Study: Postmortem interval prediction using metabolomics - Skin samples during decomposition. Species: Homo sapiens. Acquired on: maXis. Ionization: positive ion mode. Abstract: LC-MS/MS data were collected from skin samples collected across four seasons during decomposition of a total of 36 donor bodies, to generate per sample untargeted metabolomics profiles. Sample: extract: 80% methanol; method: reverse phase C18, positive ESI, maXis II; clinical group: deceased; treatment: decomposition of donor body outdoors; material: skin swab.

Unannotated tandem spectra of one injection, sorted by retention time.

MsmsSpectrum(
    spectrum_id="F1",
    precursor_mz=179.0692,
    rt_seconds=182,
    peak_list={119.030: 6, 119.050: 6, 123.074: 5, 147.015: 7, 147.045: 22, 149.019: 3, 161.062: 15, 161.103: 4, 163.128: 22, 173.042: 5, 179.067: 100}
)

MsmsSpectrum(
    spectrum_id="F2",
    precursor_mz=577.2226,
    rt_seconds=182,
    peak_list={149.099: 4, 166.088: 5, 244.108: 4, 251.118: 4, 253.005: 4, 261.102: 25, 262.109: 10, 263.118: 8, 265.148: 7, 266.142: 4, 267.157: 9, 307.121: 7, 307.153: 8, 321.128: 7, 337.105: 100, 338.096: 17, 353.173: 6, 365.130: 66, 366.140: 30, 575.165: 9, 575.198: 5, 577.217: 85}
)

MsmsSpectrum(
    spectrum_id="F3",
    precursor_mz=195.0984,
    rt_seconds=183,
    peak_list={93.072: 70, 127.114: 63, 131.094: 64, 140.984: 71, 163.083: 55, 167.106: 63, 177.090: 100, 179.105: 60, 186.039: 34}
)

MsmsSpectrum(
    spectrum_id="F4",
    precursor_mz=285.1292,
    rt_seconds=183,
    peak_list={91.054: 19, 114.063: 31, 129.085: 20, 163.148: 14, 167.096: 23, 183.099: 18, 187.067: 17, 190.109: 18, 197.021: 14, 208.140: 14, 224.158: 40, 225.104: 17, 241.149: 16, 251.111: 27, 261.034: 16, 265.145: 16, 265.248: 18, 267.159: 28, 268.137: 14, 269.116: 21, 283.152: 73, 285.126: 100}
)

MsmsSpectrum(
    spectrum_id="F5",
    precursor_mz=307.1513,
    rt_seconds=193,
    peak_list={89.056: 6, 97.057: 10, 105.074: 5, 121.038: 5, 160.027: 5, 163.037: 6, 173.119: 5, 202.186: 5, 209.097: 5, 229.073: 5, 234.192: 5, 255.100: 6, 263.123: 10, 264.106: 9, 271.169: 6, 281.149: 6, 288.202: 8, 290.219: 5, 291.133: 11, 305.144: 6, 305.195: 7, 307.149: 100}
)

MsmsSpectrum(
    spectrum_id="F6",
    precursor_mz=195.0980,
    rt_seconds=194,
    peak_list={93.050: 69, 109.062: 85, 125.075: 65, 133.106: 100, 137.015: 91, 148.109: 69, 149.085: 71, 149.102: 36, 150.132: 44, 151.115: 47, 163.040: 48, 176.065: 71, 177.032: 53, 178.078: 16}
)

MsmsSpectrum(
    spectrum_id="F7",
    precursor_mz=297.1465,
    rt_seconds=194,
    peak_list={85.027: 27, 99.087: 48, 107.049: 50, 165.066: 28, 183.140: 27, 188.145: 32, 191.100: 31, 199.104: 27, 224.103: 45, 237.088: 51, 238.087: 29, 242.047: 29, 250.133: 32, 254.083: 28, 257.227: 35, 261.156: 47, 278.217: 35, 279.149: 40, 286.180: 27, 295.128: 100, 295.147: 90, 295.203: 60}
)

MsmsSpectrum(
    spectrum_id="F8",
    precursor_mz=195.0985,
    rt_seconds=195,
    peak_list={117.071: 72, 122.059: 91, 132.090: 100, 163.076: 46, 177.083: 26}
)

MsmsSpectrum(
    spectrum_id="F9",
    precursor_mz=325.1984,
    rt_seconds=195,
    peak_list={86.098: 6, 99.043: 6, 111.071: 8, 114.104: 10, 123.083: 6, 143.089: 9, 149.050: 11, 181.038: 8, 190.050: 6, 211.075: 6, 222.079: 7, 230.070: 10, 237.132: 7, 239.060: 6, 242.157: 9, 279.137: 6, 279.166: 10, 282.915: 6, 285.274: 8, 291.187: 9, 309.250: 7, 325.199: 100}
)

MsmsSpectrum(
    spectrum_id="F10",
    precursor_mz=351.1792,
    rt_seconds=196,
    peak_list={99.047: 6, 105.033: 6, 109.098: 8, 119.019: 5, 134.091: 7, 139.108: 9, 145.006: 6, 154.093: 8, 156.140: 6, 181.080: 7, 191.144: 7, 222.061: 7, 224.193: 7, 226.150: 6, 249.048: 12, 299.091: 6, 333.210: 7, 334.177: 8, 349.124: 11, 349.160: 17, 349.199: 11, 351.175: 100}
)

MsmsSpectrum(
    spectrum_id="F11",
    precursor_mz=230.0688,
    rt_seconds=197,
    peak_list={93.070: 6, 99.083: 7, 104.998: 6, 105.033: 100, 106.036: 24, 145.008: 7, 149.048: 9, 149.062: 9, 150.058: 27, 160.991: 33, 179.006: 21, 180.017: 8, 196.974: 8, 197.011: 7, 207.056: 18, 208.039: 10, 211.067: 6, 211.093: 7, 212.100: 29, 215.017: 60, 225.063: 13, 230.069: 20}
)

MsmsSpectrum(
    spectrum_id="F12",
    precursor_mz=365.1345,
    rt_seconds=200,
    peak_list={93.070: 1, 95.087: 1, 125.098: 1, 153.087: 1, 175.108: 1, 191.108: 1, 195.098: 2, 196.102: 1, 198.149: 1, 211.066: 1, 223.064: 1, 225.093: 1, 251.125: 8, 257.100: 1, 293.122: 1, 309.169: 2, 345.153: 1, 347.142: 1, 349.200: 1, 363.154: 1, 363.187: 5, 365.136: 100}
)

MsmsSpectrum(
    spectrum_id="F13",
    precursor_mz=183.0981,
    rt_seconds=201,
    peak_list={97.062: 7, 99.048: 7, 113.963: 7, 119.076: 9, 137.137: 7, 139.005: 7, 157.984: 9, 165.091: 16, 166.123: 6, 171.072: 8, 179.051: 6, 183.100: 100}
)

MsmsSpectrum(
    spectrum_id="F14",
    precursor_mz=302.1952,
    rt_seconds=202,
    peak_list={84.085: 11, 101.064: 11, 103.062: 11, 127.114: 11, 132.029: 34, 163.082: 23, 178.994: 12, 188.092: 75, 197.009: 13, 209.156: 12, 223.132: 20, 241.144: 10, 247.128: 12, 247.158: 12, 256.192: 31, 257.190: 10, 266.139: 11, 269.002: 14, 283.030: 16, 283.163: 20, 283.223: 11, 302.192: 100}
)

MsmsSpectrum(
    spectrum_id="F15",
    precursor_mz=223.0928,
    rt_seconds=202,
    peak_list={85.022: 10, 93.007: 12, 121.068: 10, 121.109: 13, 138.093: 12, 139.090: 7, 147.082: 10, 155.973: 9, 160.072: 15, 165.067: 6, 165.094: 9, 167.112: 10, 177.133: 10, 185.049: 6, 205.058: 9, 205.124: 6, 205.137: 7, 206.160: 6, 207.110: 15, 207.136: 12, 219.086: 6, 223.090: 100}
)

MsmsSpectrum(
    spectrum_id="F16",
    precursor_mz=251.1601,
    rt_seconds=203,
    peak_list={103.042: 8, 107.089: 15, 116.071: 13, 133.105: 11, 147.081: 19, 151.078: 11, 153.091: 10, 167.033: 5, 177.148: 13, 181.082: 10, 182.115: 11, 188.093: 9, 201.086: 8, 204.016: 4, 204.137: 5, 213.046: 3, 217.073: 10, 233.109: 7, 251.164: 100}
)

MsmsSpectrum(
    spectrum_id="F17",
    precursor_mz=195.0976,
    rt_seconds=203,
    peak_list={97.045: 4, 99.035: 1, 111.048: 7, 123.115: 4, 135.083: 4, 138.049: 3, 145.017: 5, 151.073: 3, 160.981: 3, 161.092: 2, 176.139: 3, 177.047: 3, 179.107: 3, 193.073: 3, 195.096: 100}
)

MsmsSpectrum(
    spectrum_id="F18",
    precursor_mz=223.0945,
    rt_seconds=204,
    peak_list={96.084: 12, 97.068: 14, 105.031: 11, 121.066: 9, 125.089: 9, 127.059: 9, 128.008: 12, 137.067: 15, 163.051: 10, 165.070: 8, 166.090: 13, 177.073: 8, 179.069: 16, 199.039: 10, 199.061: 9, 199.101: 9, 203.045: 10, 205.130: 11, 206.116: 13, 207.146: 9, 220.083: 24, 223.091: 100}
)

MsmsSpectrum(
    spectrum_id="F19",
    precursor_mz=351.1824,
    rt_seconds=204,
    peak_list={89.050: 5, 154.028: 5, 155.143: 4, 167.068: 6, 169.036: 8, 179.035: 4, 195.016: 5, 195.099: 5, 206.051: 4, 235.068: 9, 235.093: 32, 245.135: 5, 293.135: 11, 313.213: 6, 315.190: 5, 332.228: 5, 333.191: 12, 334.205: 7, 337.221: 5, 349.158: 16, 349.196: 23, 351.183: 100}
)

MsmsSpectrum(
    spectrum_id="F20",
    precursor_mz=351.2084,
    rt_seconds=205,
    peak_list={173.097: 2, 191.108: 3, 235.091: 17, 236.070: 2, 251.126: 3, 259.199: 3, 277.089: 2, 277.202: 2, 278.125: 2, 293.128: 6, 307.106: 2, 307.149: 7, 315.216: 3, 318.146: 3, 325.151: 2, 327.159: 2, 333.206: 7, 334.190: 3, 341.040: 2, 347.022: 2, 349.164: 7, 351.208: 100}
)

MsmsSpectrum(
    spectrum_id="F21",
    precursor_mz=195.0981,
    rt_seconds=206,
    peak_list={105.035: 70, 109.099: 23, 117.011: 55, 119.089: 70, 133.083: 57, 135.011: 59, 137.118: 50, 139.070: 66, 150.125: 70, 175.009: 99, 191.038: 100}
)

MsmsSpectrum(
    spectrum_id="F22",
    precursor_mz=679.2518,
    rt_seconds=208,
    peak_list={337.102: 60, 338.104: 10, 365.135: 100, 366.079: 4, 366.136: 18, 367.155: 3}
)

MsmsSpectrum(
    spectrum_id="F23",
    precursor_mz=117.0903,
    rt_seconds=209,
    peak_list={99.081: 7, 117.094: 100}
)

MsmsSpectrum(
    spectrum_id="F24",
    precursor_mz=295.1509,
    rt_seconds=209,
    peak_list={105.072: 50, 109.100: 53, 125.090: 42, 127.116: 53, 174.093: 60, 179.153: 54, 181.086: 39, 182.086: 43, 183.104: 55, 189.119: 47, 190.142: 50, 206.157: 40, 209.086: 46, 209.114: 46, 219.124: 37, 239.173: 40, 263.076: 38, 275.198: 45, 276.212: 100, 277.151: 82, 277.175: 76, 293.204: 42}
)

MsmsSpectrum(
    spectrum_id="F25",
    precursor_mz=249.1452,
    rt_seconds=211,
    peak_list={95.089: 2, 130.090: 6, 135.123: 6, 153.063: 6, 153.092: 5, 171.017: 4, 172.993: 5, 173.107: 3, 175.048: 6, 185.053: 4, 201.124: 2, 205.168: 3, 206.083: 5, 219.983: 5, 220.102: 6, 230.128: 6, 231.108: 7, 233.156: 4, 234.197: 3, 241.110: 3, 247.088: 5, 249.144: 100}
)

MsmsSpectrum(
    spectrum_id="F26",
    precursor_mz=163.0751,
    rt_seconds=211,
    peak_list={89.056: 8, 101.077: 5, 105.033: 35, 107.043: 4, 163.078: 100}
)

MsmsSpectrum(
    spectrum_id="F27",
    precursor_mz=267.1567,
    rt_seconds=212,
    peak_list={99.047: 59, 105.023: 59, 109.104: 100, 113.045: 72, 123.079: 47, 143.076: 64, 155.114: 51, 159.112: 42, 171.077: 37, 171.106: 40, 173.060: 39, 178.155: 48, 183.087: 63, 197.115: 52, 209.118: 39, 223.132: 38, 236.162: 61, 248.190: 41, 249.144: 84, 250.147: 39, 261.108: 57, 265.236: 47}
)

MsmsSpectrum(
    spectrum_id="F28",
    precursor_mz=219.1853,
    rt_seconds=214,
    peak_list={105.035: 16, 119.089: 6, 122.845: 2, 132.984: 6, 159.089: 6, 163.107: 5, 185.160: 6, 190.956: 10, 193.051: 2, 201.036: 7, 201.109: 7, 213.967: 5, 215.023: 6, 219.185: 100}
)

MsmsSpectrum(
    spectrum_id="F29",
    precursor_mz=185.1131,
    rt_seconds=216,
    peak_list={83.088: 13, 85.030: 8, 99.039: 3, 121.100: 11, 123.113: 8, 125.097: 10, 131.080: 9, 167.071: 10, 169.120: 7, 179.978: 9, 181.953: 8, 185.110: 100}
)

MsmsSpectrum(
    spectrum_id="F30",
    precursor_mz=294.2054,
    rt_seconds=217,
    peak_list={120.082: 64, 125.098: 52, 147.040: 68, 149.095: 100, 156.105: 77, 167.145: 55, 175.091: 53, 179.062: 72, 185.096: 58, 187.052: 78, 193.071: 54, 199.172: 62, 214.109: 53, 221.158: 60, 230.076: 54, 232.176: 64, 253.048: 56, 276.171: 61, 277.143: 55, 277.210: 55, 292.131: 77, 292.189: 75}
)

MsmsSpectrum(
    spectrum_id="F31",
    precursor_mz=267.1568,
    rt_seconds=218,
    peak_list={81.073: 6, 89.045: 4, 111.082: 5, 112.087: 5, 131.056: 6, 137.056: 4, 150.067: 4, 167.124: 5, 171.116: 5, 179.060: 5, 183.105: 5, 187.047: 5, 187.095: 5, 209.149: 7, 221.204: 5, 243.027: 5, 243.058: 4, 245.055: 6, 249.181: 4, 251.139: 4, 265.134: 5, 267.155: 100}
)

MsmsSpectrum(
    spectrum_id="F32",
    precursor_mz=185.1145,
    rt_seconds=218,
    peak_list={85.064: 9, 91.049: 9, 121.100: 8, 139.112: 11, 167.107: 8, 181.089: 5, 181.135: 7, 185.113: 100}
)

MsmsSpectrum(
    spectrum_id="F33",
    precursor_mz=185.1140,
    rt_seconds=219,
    peak_list={102.052: 15, 114.023: 10, 116.946: 15, 137.088: 10, 144.962: 16, 163.119: 15, 167.105: 19, 170.935: 9, 185.117: 100}
)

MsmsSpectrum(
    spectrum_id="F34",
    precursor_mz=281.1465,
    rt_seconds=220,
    peak_list={99.113: 54, 107.047: 72, 111.118: 50, 163.036: 42, 163.133: 66, 173.128: 53, 178.073: 42, 193.130: 47, 194.159: 43, 199.163: 52, 210.062: 68, 211.075: 100, 212.074: 44, 213.103: 56, 219.056: 43, 225.084: 79, 226.097: 77, 247.228: 64, 263.121: 80, 263.203: 68, 265.246: 82, 279.204: 51}
)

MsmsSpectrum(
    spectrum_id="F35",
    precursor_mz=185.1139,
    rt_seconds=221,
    peak_list={105.071: 7, 139.105: 17, 140.080: 9, 145.095: 7, 163.118: 25, 167.074: 11, 167.104: 17, 169.088: 11, 181.124: 16, 185.116: 100}
)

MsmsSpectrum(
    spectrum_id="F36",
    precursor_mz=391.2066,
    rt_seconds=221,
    peak_list={105.034: 10, 113.059: 11, 127.107: 11, 149.025: 10, 169.103: 13, 188.108: 10, 195.085: 8, 203.061: 9, 203.095: 10, 207.102: 9, 231.109: 9, 233.078: 15, 241.107: 8, 258.096: 11, 285.067: 10, 339.105: 10, 341.209: 8, 373.191: 20, 376.230: 9, 389.173: 22, 389.250: 74, 391.209: 100}
)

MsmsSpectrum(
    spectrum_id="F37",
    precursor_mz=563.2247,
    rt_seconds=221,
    peak_list={233.080: 4, 249.060: 3, 249.111: 14, 249.145: 8, 335.190: 4, 337.103: 100, 337.161: 3, 337.199: 7, 338.111: 14, 339.108: 6, 365.136: 4}
)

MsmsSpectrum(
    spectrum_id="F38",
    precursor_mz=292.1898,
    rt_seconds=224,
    peak_list={84.069: 38, 105.071: 81, 109.106: 50, 125.101: 43, 139.102: 37, 167.075: 39, 178.089: 100, 179.106: 36, 181.078: 31, 185.134: 45, 203.065: 47, 209.097: 32, 210.100: 34, 242.162: 39, 247.080: 53, 257.151: 38, 263.097: 52, 274.205: 53, 275.110: 34, 275.208: 32, 286.092: 31, 290.204: 36}
)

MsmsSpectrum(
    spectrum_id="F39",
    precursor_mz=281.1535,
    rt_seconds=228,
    peak_list={95.084: 48, 97.061: 43, 99.083: 36, 107.086: 36, 127.111: 63, 129.091: 36, 169.069: 33, 177.061: 53, 185.148: 35, 186.090: 31, 189.057: 41, 209.193: 35, 211.058: 38, 224.193: 32, 233.143: 37, 245.152: 75, 246.168: 34, 247.240: 46, 249.064: 31, 263.158: 100, 265.247: 61, 279.206: 40}
)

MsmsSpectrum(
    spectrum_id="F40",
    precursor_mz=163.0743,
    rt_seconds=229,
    peak_list={101.087: 8, 105.026: 26, 107.073: 9, 131.051: 29, 163.073: 100}
)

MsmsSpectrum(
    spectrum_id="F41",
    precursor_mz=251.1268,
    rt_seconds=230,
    peak_list={105.036: 47, 105.073: 35, 120.078: 41, 165.090: 28, 166.083: 100, 167.087: 56, 173.135: 50, 182.160: 32, 191.150: 34, 197.128: 33, 210.114: 37, 220.117: 41, 223.113: 32, 235.092: 41, 235.176: 23, 247.081: 42, 249.076: 18, 249.197: 40}
)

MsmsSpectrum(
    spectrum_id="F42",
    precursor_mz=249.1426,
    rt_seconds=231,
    peak_list={116.080: 73, 120.080: 94, 125.094: 96, 137.130: 100, 151.079: 63, 157.862: 28, 166.079: 85, 191.099: 75, 207.089: 96, 221.154: 76, 231.102: 66, 231.171: 48, 245.077: 93}
)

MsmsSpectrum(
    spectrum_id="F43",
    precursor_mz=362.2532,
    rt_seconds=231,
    peak_list={95.072: 10, 105.036: 23, 123.001: 9, 163.075: 100, 164.081: 13, 169.121: 10, 170.110: 12, 179.108: 11, 181.045: 10, 185.109: 9, 189.114: 9, 193.106: 11, 210.145: 10, 214.088: 10, 230.117: 9, 274.232: 10, 275.197: 12, 287.182: 10, 321.161: 12, 325.220: 10, 343.156: 14, 343.196: 9}
)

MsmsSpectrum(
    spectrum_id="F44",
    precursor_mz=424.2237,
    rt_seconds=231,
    peak_list={123.041: 83, 157.095: 47, 225.131: 47, 233.057: 71, 233.083: 50, 234.121: 44, 235.008: 51, 246.090: 49, 246.167: 44, 261.114: 67, 276.160: 47, 279.126: 49, 325.184: 45, 335.145: 50, 362.248: 42, 377.123: 52, 387.204: 92, 405.227: 67, 422.136: 46, 422.221: 69, 422.263: 72, 424.227: 100}
)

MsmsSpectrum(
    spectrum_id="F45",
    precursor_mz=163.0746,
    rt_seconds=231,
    peak_list={105.030: 45, 107.069: 12, 108.078: 15, 122.074: 13, 147.129: 13, 163.072: 100}
)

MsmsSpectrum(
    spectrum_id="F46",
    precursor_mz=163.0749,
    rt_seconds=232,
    peak_list={86.061: 49, 105.012: 73, 105.024: 83, 105.041: 100, 131.054: 42}
)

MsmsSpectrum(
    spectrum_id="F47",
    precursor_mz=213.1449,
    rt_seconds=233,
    peak_list={82.068: 15, 93.066: 12, 95.053: 19, 95.080: 31, 99.048: 21, 101.064: 12, 105.032: 7, 106.030: 23, 113.051: 16, 149.038: 13, 150.033: 18, 150.056: 31, 181.036: 10, 199.071: 18, 213.147: 100}
)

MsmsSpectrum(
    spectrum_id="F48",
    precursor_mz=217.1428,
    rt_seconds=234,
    peak_list={93.067: 13, 97.063: 11, 101.056: 5, 105.031: 20, 111.078: 11, 123.098: 6, 134.940: 9, 145.100: 8, 146.116: 9, 163.114: 9, 172.085: 7, 173.007: 7, 181.122: 5, 183.142: 11, 199.102: 6, 200.132: 7, 215.026: 9, 217.140: 100}
)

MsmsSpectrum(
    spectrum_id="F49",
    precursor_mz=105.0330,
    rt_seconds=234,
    peak_list={95.049: 15, 105.034: 100}
)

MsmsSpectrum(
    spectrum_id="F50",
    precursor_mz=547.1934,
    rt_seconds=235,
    peak_list={233.077: 11, 267.147: 3, 336.182: 3, 337.100: 100, 338.107: 21, 339.124: 4}
)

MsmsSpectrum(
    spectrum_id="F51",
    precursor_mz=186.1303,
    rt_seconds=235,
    peak_list={111.117: 7, 143.996: 26, 162.975: 22, 163.096: 50, 163.117: 51, 167.118: 35, 181.120: 39, 183.126: 27, 186.127: 100}
)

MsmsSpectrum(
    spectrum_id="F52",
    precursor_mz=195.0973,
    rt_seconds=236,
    peak_list={91.049: 12, 126.964: 8, 149.122: 8, 154.911: 12, 189.044: 11, 195.096: 100}
)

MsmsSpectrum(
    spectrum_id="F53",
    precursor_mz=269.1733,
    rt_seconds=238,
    peak_list={77.052: 8, 93.075: 9, 104.096: 9, 109.099: 8, 111.080: 19, 149.122: 10, 159.121: 9, 165.085: 10, 177.121: 13, 179.130: 11, 195.132: 12, 209.116: 9, 210.096: 8, 211.127: 9, 229.178: 9, 230.219: 8, 233.111: 10, 233.128: 9, 251.157: 8, 251.182: 14, 267.142: 14, 269.170: 100}
)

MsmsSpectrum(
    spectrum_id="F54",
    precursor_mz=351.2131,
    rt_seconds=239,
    peak_list={85.069: 10, 105.045: 9, 123.042: 10, 129.090: 9, 130.120: 9, 149.065: 9, 151.095: 11, 153.036: 9, 165.090: 9, 175.072: 10, 177.993: 9, 195.098: 17, 203.169: 9, 209.114: 12, 211.130: 8, 254.076: 9, 263.207: 9, 274.220: 8, 298.234: 10, 334.201: 10, 349.197: 100, 349.267: 10}
)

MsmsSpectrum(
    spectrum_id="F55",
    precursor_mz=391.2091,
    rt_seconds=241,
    peak_list={122.052: 10, 149.025: 10, 149.057: 8, 157.088: 8, 163.066: 8, 169.121: 9, 179.069: 11, 181.087: 7, 209.061: 7, 222.141: 9, 226.989: 9, 231.126: 7, 235.156: 8, 248.087: 8, 253.010: 10, 267.258: 10, 335.145: 7, 351.137: 7, 359.170: 7, 373.222: 13, 389.195: 13, 391.213: 100}
)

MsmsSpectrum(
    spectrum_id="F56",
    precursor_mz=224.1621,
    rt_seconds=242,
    peak_list={95.092: 13, 97.095: 16, 107.076: 13, 107.091: 27, 109.105: 22, 123.063: 16, 125.103: 17, 134.102: 26, 138.062: 16, 143.077: 16, 143.112: 21, 144.098: 15, 187.104: 14, 189.021: 18, 191.060: 16, 199.000: 14, 199.062: 18, 205.036: 16, 206.145: 26, 208.134: 15, 210.078: 15, 224.160: 100}
)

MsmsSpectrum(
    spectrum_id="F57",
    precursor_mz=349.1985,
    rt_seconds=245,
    peak_list={74.989: 5, 99.042: 7, 107.086: 7, 118.090: 4, 155.102: 5, 163.030: 5, 173.056: 5, 174.020: 5, 189.110: 7, 202.188: 6, 214.134: 4, 225.107: 5, 229.064: 5, 232.052: 5, 251.130: 7, 251.197: 4, 332.185: 6, 333.207: 6, 333.287: 5, 347.186: 5, 347.239: 5, 349.197: 100}
)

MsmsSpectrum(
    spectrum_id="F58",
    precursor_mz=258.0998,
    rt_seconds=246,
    peak_list={105.028: 18, 117.093: 8, 132.005: 8, 160.984: 16, 163.041: 9, 163.076: 100, 164.076: 88, 171.034: 10, 173.044: 11, 178.991: 13, 179.092: 9, 191.058: 27, 197.008: 39, 206.097: 8, 215.018: 86, 235.099: 8, 239.125: 17, 240.130: 19, 240.182: 15, 240.219: 8, 241.125: 15, 258.102: 51}
)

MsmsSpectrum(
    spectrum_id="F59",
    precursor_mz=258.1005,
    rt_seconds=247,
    peak_list={88.112: 10, 105.033: 18, 117.079: 16, 160.987: 25, 163.076: 51, 164.079: 38, 165.077: 10, 178.984: 13, 191.058: 10, 197.009: 15, 212.204: 9, 214.975: 13, 215.021: 62, 216.026: 10, 239.118: 22, 240.142: 8, 240.194: 100, 241.130: 10, 241.201: 10, 248.061: 8, 255.053: 10, 258.097: 33}
)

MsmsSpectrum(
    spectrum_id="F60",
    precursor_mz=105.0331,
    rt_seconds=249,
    peak_list={85.705: 2, 87.677: 3, 95.052: 7, 105.032: 100}
)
